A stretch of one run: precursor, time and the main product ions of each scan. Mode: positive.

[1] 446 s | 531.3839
big peaks: 531.3843
mid-size peaks: 135.0041	136.1233	207.0633	343.1943	356.7358	401.2672	411.1790	515.3801	529.3519
small peaks: 107.9673	147.1172	198.9882	235.0620	236.1464	245.1490	255.9499	255.9818	259.9132	266.1003	329.2274	361.1983	371.2776	373.2928	374.3017	377.2663	401.1850	413.1827	418.2279	439.1966	453.3815	454.9125	458.8687	459.2951	465.3006	475.3462

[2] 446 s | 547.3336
big peaks: 111.0451	251.0235	269.0342
mid-size peaks: 112.0478	167.0852	184.0761	193.1165	194.9930	197.1391	209.1246	212.1255	226.0782	270.0399	273.1194	281.1001	329.2202	402.2979	461.2378	483.3110	520.1849	528.3553	541.2231	544.3783
small peaks: 125.1372	235.0865	340.2231	358.8703	373.3206	386.2821	393.1851	412.2785	427.2504	463.3174	483.2410	531.8276	532.2508

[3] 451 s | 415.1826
big peaks: 347.1949
mid-size peaks: 150.1263	341.1775	348.1835
small peaks: 118.0758	146.9605	151.1321	171.0104	179.0056	181.1019	183.0650	189.0177	203.1387	203.1841	205.0892	208.0955	215.1420	224.9395	225.1037	238.8916	241.1980	245.0334	253.1272	289.2295	325.2205	342.1825	343.2325	343.2841	345.2042	357.1719	357.2472	371.2163	389.2134	405.2853	413.1842	413.2896

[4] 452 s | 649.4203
big peaks: 347.1960
mid-size peaks: 348.2009
small peaks: 135.1130	175.1157	179.1070	240.0375	301.2112	307.1500	323.1926	324.1924	325.1299	325.1994	331.2205	333.2228	336.1830	337.1543	342.1756	345.1758	349.2032	350.2183	367.2168	372.2451	373.3210	374.3292	375.1806	377.2149	384.1811	417.2888	423.2413	446.1521	458.2087	513.1166	587.1429	589.1604	612.4376	647.4542

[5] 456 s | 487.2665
big peaks: 285.2192
mid-size peaks: 191.1792	267.2083	286.2225	303.2312	304.2226	325.2141	385.2365	427.2416	487.2654
small peaks: 105.0712	107.0874	121.1003	123.1188	128.0660	147.0813	149.0960	161.0941	175.1496	176.1203	183.1215	185.1293	189.1222	194.1327	203.1824	211.1440	217.0406	217.1931	255.2106	257.2261	268.2102	285.1788	326.2197	386.2397	387.2355	428.2384

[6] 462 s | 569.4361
big peaks: 569.4424
mid-size peaks: 121.1051	157.1008	204.1468	226.9550
small peaks: 95.0882	135.0457	142.9400	158.9654	184.0760	187.0745	200.1656	203.1414	220.9339	228.9840	239.1007	258.1035	289.9305	315.9452	320.2899	344.0625	349.2764	350.8772	351.2166	377.1910	383.2175	408.7904	431.2622	433.2773	453.1822	471.2458	484.1556	492.3084	508.2482	527.1435	563.3818

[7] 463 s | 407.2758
big peaks: 407.2741
mid-size peaks: 105.0714	109.1056	123.0820	123.1174	161.1325	201.1621	211.1499	272.9321	281.1739	282.1700	295.1516	303.9389	313.2451	331.2094	369.2521
small peaks: 91.0549	107.0801	121.0998	132.0812	145.1006	149.0962	161.0971	170.9350	171.1120	185.1308	199.1422	224.9188	293.1692	314.2569	319.2120	324.2309	337.1394	341.1086	369.2253	387.2569

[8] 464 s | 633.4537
big peaks: 633.4598
mid-size peaks: 171.1146	184.0789	221.1531	226.9561	277.1900	366.1111	371.1935	378.3286	379.1110	379.3319	630.4808
small peaks: 152.9431	158.9673	200.9521	204.0162	293.1521	294.9233	313.1078	316.2286	331.1478	346.1776	417.2154	429.1574	442.3054	451.3415	482.2443	499.1585	507.2576	535.4791	552.2567	557.2723	577.3271	597.2548	617.4019	631.4091

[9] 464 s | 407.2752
big peaks: 407.2764
mid-size peaks: 107.0889	112.9958	131.0905	143.0830	147.1079	149.0225	171.1199	183.1136	191.1801	211.1530	281.1719	283.1763	295.1490	331.2107	356.1724	387.2689
small peaks: 135.0782	137.0980	147.0403	169.0979	173.0963	173.1278	181.0994	197.1393	201.1534	222.0746	245.1147	253.1085	263.1772	304.1368	311.1838	315.1185	369.2025	391.1834	405.2938

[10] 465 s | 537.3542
big peaks: 537.3567
mid-size peaks: 321.2421	477.3270	477.3411
small peaks: 104.1048	107.0842	121.0681	137.1004	149.1254	158.9623	200.9475	209.0788	233.1865	247.1472	252.9629	261.1567	262.9189	263.1578	270.3345	283.2333	291.1419	291.1929	302.1168	310.2305	315.7547	370.7452	388.1584	393.3040	420.1231	469.2872	472.3532	481.3404	506.2454	506.8232	508.2535	515.0916

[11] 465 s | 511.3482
big peaks: 511.3505
small peaks: 95.0864	107.0863	121.1009	135.1179	138.1346	139.1492	146.0453	149.1351	153.1254	163.1488	185.1471	195.1743	211.2021	220.2101	231.0882	237.2222	273.0836	300.0345	319.1624	331.2639	375.2384	378.3172	404.8051	445.1689	455.4778	462.2818	467.3220	473.0325	474.4447	477.3578	486.7917	493.3383	494.3336	508.3657	508.3971

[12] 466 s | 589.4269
big peaks: 589.4273
mid-size peaks: 299.1873
small peaks: 104.1272	123.1044	143.0856	159.1432	164.9240	169.0489	174.0772	187.1158	207.1153	224.0961	259.2822	279.1987	286.8793	291.1321	293.1356	294.1758	311.1773	317.1429	318.1854	319.1272	333.1614	352.7521	357.3082	378.6739	383.1835	403.3014	417.2608	452.3957	505.2300	527.3499	528.4108	532.3714	541.2012	553.2355

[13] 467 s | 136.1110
big peaks: 120.0817	121.0894
mid-size peaks: 94.0690	106.0657	118.0674	122.0881	134.0992	136.1147
small peaks: 93.0541	96.0847	117.0554	118.9969	119.0707	121.0617

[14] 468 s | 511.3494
big peaks: 511.3509
small peaks: 107.0885	164.9227	183.0601	184.0763	187.0720	188.0945	205.1213	205.1524	229.0841	254.1453	282.1896	291.1389	296.1316	299.2047	309.8524	314.0952	323.1430	355.1710	369.2796	370.2976	373.2149	374.2094	375.2081	385.2004	385.2707	386.7996	389.2615	427.2515	433.3223	435.0908	443.3453	469.3224	480.4202	493.3466	508.4337

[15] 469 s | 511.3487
big peaks: 367.1983	373.2047
mid-size peaks: 106.0756	117.0704	119.0859	125.0017	133.0965	137.0935	142.9428	145.0970	164.9235	171.1279	175.0369	184.0711	185.1257	194.9410	200.9552	215.0928	229.1533	262.9579	265.1117	267.0822	267.1050	306.1257	315.8965	325.2499	357.2367	373.2543	374.2146	390.1925	445.2791	445.3290	467.7929	469.3265	489.1443	508.5326

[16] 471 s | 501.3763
big peaks: 501.3749
small peaks: 124.0865	135.0157	158.9680	168.9555	181.0538	206.9718	226.9499	239.1224	299.1799	312.1858	319.2261	340.0948	347.2003	349.2131	364.3694	367.1924	368.2278	369.2558	373.2130	374.2133	375.1841	387.2372	393.1695	401.2490	402.3021	435.1978	435.2351	460.1744	460.2469	482.4453	485.2520	485.3654	499.1503	499.3326	499.3688

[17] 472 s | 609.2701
big peaks: 609.2759
mid-size peaks: 200.9545	548.2447	607.2602
small peaks: 107.0511	109.1006	135.1220	167.1392	181.0724	209.1274	245.1517	249.1031	268.9387	293.1417	299.0627	309.1024	324.1948	336.2190	341.1083	369.2556	386.1686	401.1770	409.3097	503.2487	519.4135	521.2419	543.2621	549.2570	551.2482	560.2417	565.3109	568.5093	577.2370	590.5226	591.2720	607.3964

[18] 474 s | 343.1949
big peaks: 343.1934
mid-size peaks: 105.0704	191.0424	211.0629	224.0689	251.1018	263.1042	327.2120
small peaks: 91.0540	92.9982	112.9873	119.0121	119.0847	128.9912	132.9884	133.1032	151.0123	151.8547	159.0381	165.0553	167.0724	171.1146	184.0352	199.0607	202.0567	233.2289	240.2285	241.0788	247.1376	250.0842	264.1464	264.1982	265.1079	265.1468	303.1621	340.3994

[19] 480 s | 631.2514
big peaks: 537.2239	613.2468
mid-size peaks: 199.1140	511.2450	537.3412	538.2307	555.2405	556.2441	581.2124	582.2173	587.2651	631.2452	631.2583
small peaks: 132.1040	151.0759	221.1471	226.9501	233.1772	288.9196	363.2798	380.2665	426.2803	505.0949	512.2595	539.2256	557.2366	560.8154	572.2169	573.2552	577.3939	580.2524	581.2787	589.2441	599.2294	616.2599	628.4291

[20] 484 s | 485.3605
big peaks: 485.3632
mid-size peaks: 149.1301	231.0849	404.3003
small peaks: 153.1252	188.0612	209.9572	240.9508	257.0719	263.1284	278.9121	282.0986	282.8981	282.9460	299.1902	304.1538	326.0824	349.2094	368.3269	375.1956	399.2938	400.3165	419.2950	425.2617	426.3212	429.3468	442.3470	450.4327	461.2720	465.2900	482.3577	483.3353

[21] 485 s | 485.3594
big peaks: 485.3599
small peaks: 104.1087	105.0204	107.0883	114.9546	155.1439	177.1254	184.9250	192.0367	195.1324	212.9379	215.0778	220.9370	276.1769	289.9205	295.1967	303.2626	329.1480	337.7462	344.2178	345.1859	345.9998	365.2512	370.2125	371.2164	379.8436	386.2705	389.3274	404.3404	415.3433	447.3842	455.2396	457.2418	464.4363	483.2630	483.3513

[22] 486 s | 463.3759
big peaks: 165.0883
mid-size peaks: 107.9632	125.1306	136.0769	137.0918	137.1259	149.0961	151.1492	158.9651	166.0949	167.0981	177.0894	179.1095	187.1454	191.1084	194.9375	203.1132	204.1413	205.1248	217.1196	219.1339	231.1425	241.0806	253.0703	261.2112	289.2059	301.1833	325.2143	346.9148	374.3481	379.2271	393.2150	394.1961	405.3271	420.3022	461.3534

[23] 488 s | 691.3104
big peaks: 691.3048
mid-size peaks: 101.0631	139.0365	200.9539	213.1322	216.9398	331.2274	365.2359	416.8575	419.2054	421.9031	430.9113	575.3203	628.4034	674.1444	675.1627	689.4796
small peaks: 220.9399	226.9589	313.2062	325.2421	336.9274	363.2457	371.2279	409.1891	423.2204	436.9016	449.2847	461.3790	496.9917	531.2505	548.8430	575.3727	660.4054	661.1370	673.4700

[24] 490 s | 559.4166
big peaks: 559.4141
mid-size peaks: 288.9149	392.7748
small peaks: 104.1006	132.9861	133.1009	142.9330	158.9572	176.9798	201.9406	203.1075	209.0780	215.0632	251.1207	279.2014	289.0874	295.1299	311.1387	325.2493	345.2449	349.2093	352.8859	353.2362	359.1833	360.8070	360.8902	388.2404	458.2721	459.3464	460.3493	471.4189	480.2794	481.3486	497.4309	519.2957	545.4400

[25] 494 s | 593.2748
big peaks: 593.2766
mid-size peaks: 533.2567
small peaks: 91.0566	110.1034	128.9548	149.0546	200.9518	224.9184	272.0414	273.1619	293.1551	301.1656	321.2343	322.1195	330.2100	343.0110	357.1641	373.2613	405.2608	406.2751	438.3290	443.3935	455.2135	461.2373	477.2829	478.2355	487.2474	513.3801	531.3737	534.2509	535.2618	565.2876	567.2663	576.2650	591.1655	591.4170

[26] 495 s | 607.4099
big peaks: 607.4105
mid-size peaks: 200.9471
small peaks: 119.0877	131.9895	164.1397	174.1344	176.1175	181.1205	224.1043	226.9535	251.1645	265.1270	268.9352	275.1093	295.9285	315.1788	350.2026	373.2586	373.8702	378.9166	448.3397	453.2581	463.1798	469.2948	470.3344	474.1099	483.2493	509.1096	516.3605	560.3340	575.2957	587.2284	589.4489	602.3422	605.4141	605.4521

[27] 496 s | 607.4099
big peaks: 200.9493
mid-size peaks: 129.9875	141.0287	143.0518	151.0782	152.0803	158.9671	161.0887	184.0733	200.9885	223.0981	228.1836	251.1110	268.9408	323.2171	335.2524	336.9345	337.9398	340.8987	350.1766	375.1799	376.2716	413.7221	444.7651	470.3130	489.2925	515.3391	548.2468	549.2762	550.2605	551.2650	564.1817	569.4158	591.2818	605.3843	605.4175

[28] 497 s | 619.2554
big peaks: 619.2585
mid-size peaks: 347.2206	473.1665	485.3392	543.2144	545.2316	558.2265	560.2416	561.2504	617.2368	617.4639
small peaks: 149.1229	164.9723	198.9541	226.0843	282.0687	289.1519	293.1568	336.9348	337.1797	339.2256	348.2229	349.2318	351.2206	449.4283	487.2351	500.2065	516.2573	535.2351	537.3782	544.1860	545.4821	549.2396	555.1977	563.3398	617.3889

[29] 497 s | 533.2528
big peaks: 515.2433	533.2534
mid-size peaks: 516.2408	517.2468
small peaks: 158.9611	159.0250	167.1136	195.9395	219.1068	226.9559	226.9829	253.0546	265.1728	275.1626	329.2673	333.1136	387.3000	399.1270	407.3141	426.2968	431.1590	441.3307	483.3376	487.1999	488.2592	490.2797	491.0424	500.2388	501.2290	504.2142	505.2247	505.2680	514.8430	518.2382	524.7615	531.3382

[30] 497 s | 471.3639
big peaks: 471.3660
mid-size peaks: 200.9532
small peaks: 123.1152	127.0076	135.1198	184.0087	215.0691	226.9410	229.1107	239.1009	264.1044	267.1143	318.1923	327.1509	361.1135	379.1575	391.1556	393.2011	401.3103	402.2782	413.1885	433.3233	469.3430	469.3958

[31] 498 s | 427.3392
big peaks: 427.3394
mid-size peaks: 168.0952	245.0834
small peaks: 123.0203	149.0330	165.0899	171.0079	186.0607	189.1656	197.1336	217.0994	223.1286	242.1201	249.1347	251.1618	253.1591	294.8925	297.2005	301.2179	313.2031	314.1984	315.1925	317.1317	331.2122	332.2243	335.2164	351.2169	369.3074	374.0748	375.2921	377.1876	410.1923	425.0527	425.2655

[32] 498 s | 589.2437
big peaks: 589.2460
mid-size peaks: 587.2310
small peaks: 220.9076	256.1763	266.0389	293.1479	301.2122	313.2035	321.2144	322.8600	331.2185	384.8132	457.2407	483.2095	484.2241	486.2215	500.2197	502.2278	511.2036	513.2263	514.2278	515.2385	527.2090	528.2119	529.2233	530.2306	531.2289	542.2289	543.2433	544.2410	545.0310	545.2569	546.2558	547.2481	574.4141	587.4614

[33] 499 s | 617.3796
big peaks: 347.2173
mid-size peaks: 293.1531	301.2156	348.2277	561.2516	615.3606	617.3823
small peaks: 125.1329	165.0823	183.1190	209.1075	244.1528	250.1441	253.2193	279.2183	299.2524	302.2079	311.1640	327.1366	329.2060	329.2422	347.2784	349.2278	365.2552	387.1552	461.2917	475.2295	527.3179	543.2071	545.2214	549.4171	563.3589	571.4799	573.4205	598.4229	601.5525

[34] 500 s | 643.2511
big peaks: 643.2557
mid-size peaks: 301.2101
small peaks: 117.0680	121.1115	171.0078	184.0707	188.0776	215.1419	226.9468	234.8973	265.1888	296.1582	302.2174	309.1444	322.2841	325.2312	329.1082	329.1623	345.2139	353.2186	355.2675	357.2848	365.1407	367.2506	369.1982	371.2191	372.2311	391.3001	400.2925	585.4074	591.4230	627.3361	640.2825	640.4839	641.3777	641.4162

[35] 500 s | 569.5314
big peaks: 569.5297
mid-size peaks: 301.2050
small peaks: 113.1353	118.0303	147.0811	158.9662	162.0963	183.1080	226.9522	233.0920	239.2393	276.1801	289.1584	299.2436	301.2304	302.2098	313.2928	315.2206	317.2437	322.2509	331.3027	333.2692	349.1609	400.7068	428.2176	433.3188	436.1364	452.2719	493.2716	527.3584	551.5266	552.3779	552.5323	553.2281	566.6271	567.3621

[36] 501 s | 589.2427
big peaks: 587.2300	589.2445
small peaks: 171.1015	189.0723	228.9629	243.9348	249.9141	262.9250	268.2603	277.1069	301.2034	301.2763	313.2061	386.1803	390.1916	391.3364	417.0077	452.3056	483.2145	483.4203	484.2161	486.2336	513.2227	514.2224	515.2264	527.2006	529.2017	529.2475	533.2524	543.2275	544.2320	545.2661	546.2814	546.3790	562.2346	587.3278

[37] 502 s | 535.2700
big peaks: 535.2717
small peaks: 95.0495	129.0658	134.9880	196.9324	226.9519	262.9214	299.0629	299.3004	327.1760	331.2166	339.2438	365.3083	435.2655	436.2613	440.8834	448.2518	454.7854	461.2295	462.2301	463.2443	463.2615	473.4001	475.1685	475.2813	475.3551	490.2444	494.3598	506.2180	507.2306	507.2694	508.2856	516.2114	517.2344	518.2307	533.2533

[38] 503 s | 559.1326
big peaks: 559.1266
mid-size peaks: 176.0702	200.9464	220.9311	236.9179	255.0561	258.1901	285.9256	287.1856	288.9125	375.2921	447.2243	491.3202	499.4438	526.8515	541.0521	543.3228	557.2627
small peaks: 172.0713	211.1441	216.9176	255.1165	280.0002	331.1804	338.1633	383.2101	385.2230	439.2426	455.2609	477.2836	484.1648	497.2358	525.4364	556.1499	556.9105	557.4413

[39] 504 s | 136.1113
big peaks: 106.0646	121.0889	136.1097
mid-size peaks: 93.0540	120.0814	122.0918	134.0952
small peaks: 93.0712	104.0540	118.0867	122.1148	125.0795

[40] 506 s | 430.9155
big peaks: 226.9486
mid-size peaks: 158.9658	189.0915	375.3234	429.2314	429.3283
small peaks: 123.1151	127.0389	133.0963	138.0175	141.1209	159.0575	161.0869	165.0847	172.9940	173.9928	174.1635	185.0684	185.1307	199.1421	221.1470	225.0321	295.1350	331.1838	338.3279	341.2664	365.2511	371.2163	389.1859	389.3351	391.2814	393.1496	408.2073	428.3701	429.2676	429.3716

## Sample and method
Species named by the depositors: Scleractinia
Acquired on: maXis
Preparation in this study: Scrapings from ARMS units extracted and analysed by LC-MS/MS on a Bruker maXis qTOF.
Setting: coral reef with pH gradient, Papua New Guinea
Method: maXis qTOF LC-MS
Material: ARMS unit scrapings
Project: Papua New Guinea pH gradient ARMS
